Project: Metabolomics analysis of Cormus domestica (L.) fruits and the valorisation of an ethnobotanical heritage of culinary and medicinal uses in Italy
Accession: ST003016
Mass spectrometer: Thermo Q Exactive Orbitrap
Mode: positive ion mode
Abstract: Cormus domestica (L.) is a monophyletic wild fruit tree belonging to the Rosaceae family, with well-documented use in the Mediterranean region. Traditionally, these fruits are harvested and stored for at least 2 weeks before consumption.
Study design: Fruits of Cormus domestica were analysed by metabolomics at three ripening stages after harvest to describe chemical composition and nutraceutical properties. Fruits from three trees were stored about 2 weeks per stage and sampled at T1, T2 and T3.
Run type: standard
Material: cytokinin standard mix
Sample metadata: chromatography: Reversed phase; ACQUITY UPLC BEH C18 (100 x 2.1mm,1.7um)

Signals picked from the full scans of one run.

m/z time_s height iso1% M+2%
255.135 554 3.5e5 - -
301.177 554 1.2e6 - -
261.125 555 8.3e5 - -
119.085 555 7.2e5 - -
383.276 555 5.9e5 - -
381.251 555 3.5e5 - -
281.172 555 1.2e6 - -
378.321 555 1.1e6 - -
294.240 555 4.1e5 - -
240.232 555 3.8e5 - -
259.190 555 3.1e5 - -
273.206 556 3.3e5 - -
371.277 557 2.9e5 - -
267.157 557 2.0e6 14 -
219.174 557 9.2e5 - -
311.219 557 5.2e5 - -
245.175 557 4.4e5 - -
115.039 557 3.4e5 - -
321.240 557 2.8e5 - -
295.225 557 2.7e5 - -
286.310 558 6.3e5 - -
181.158 558 2.9e5 - -
279.193 559 9.2e5 - -
457.277 559 8.9e5 26 -
271.227 559 4.2e5 - -
221.151 559 1.3e6 - -
257.211 559 2.9e5 - -
153.070 559 4.8e5 - -
291.193 560 1.2e6 14 -
335.219 560 3.9e5 - -
338.266 560 5.1e5 - -
381.110 560 4.5e5 - -
381.261 561 1.8e6 22 -
360.180 561 6.0e5 - -
241.178 561 3.1e5 - -
388.211 561 2.8e5 - -
200.201 561 2.1e6 13 -
343.154 561 1.4e6 21 -
185.057 561 1.4e6 - -
222.183 561 1.1e6 - -
177.091 561 8.3e5 - -
268.191 561 7.3e5 - -
413.287 561 6.4e5 - -
283.188 561 5.9e5 - -
105.033 561 4.9e5 - -
171.138 561 4.8e5 - -
115.039 561 2.9e5 - -
206.071 561 2.8e5 - -
307.188 562 3.3e5 - -
229.180 562 2.7e5 - -
220.112 562 5.0e5 - -
357.165 562 3.2e5 - -
133.065 562 3.0e5 - -
176.119 562 2.8e5 - -
351.148 563 4.7e5 - -
305.151 563 2.1e6 17 11
255.193 563 1.9e6 13 -
312.253 563 1.3e6 19 -
349.141 563 9.7e5 23 -
173.982 563 4.6e5 - -
177.127 563 1.6e6 - -
284.222 563 1.5e6 16 -
145.049 563 1.4e6 - -
298.238 563 1.3e6 19 -
175.112 563 1.1e6 - -
193.122 563 8.6e5 - -
278.211 563 5.4e5 - -
233.211 563 3.3e5 - -
323.211 563 3.2e5 - -
251.200 564 8.8e5 - -
207.174 564 3.4e5 - -
273.182 564 1.5e6 18 -
116.990 564 3.1e5 - -
321.240 564 2.7e5 - -
255.243 564 1.7e6 15 -
277.225 564 7.5e5 - -
137.060 564 6.0e5 - -
292.225 565 2.7e5 - -
251.164 565 1.3e6 17 -
214.216 565 3.6e5 - -
311.219 565 3.4e5 - -
253.177 566 6.6e5 - -
299.219 566 6.2e5 - -
350.254 566 4.1e5 - -
207.138 566 3.8e5 - -
160.120 566 3.7e5 - -
371.277 566 2.9e5 - -
363.111 566 1.5e6 16 -
310.201 566 9.9e5 - -
223.097 566 9.9e5 - -
191.143 566 9.5e5 - -
135.080 566 8.9e5 - -
387.078 566 7.3e5 - -
352.248 566 6.9e5 - -
160.124 566 4.8e5 - -
195.102 566 3.7e5 - -
117.070 566 3.5e5 - -
239.198 566 3.1e5 - -
481.204 566 3.0e5 - -
369.128 567 1.3e6 - -
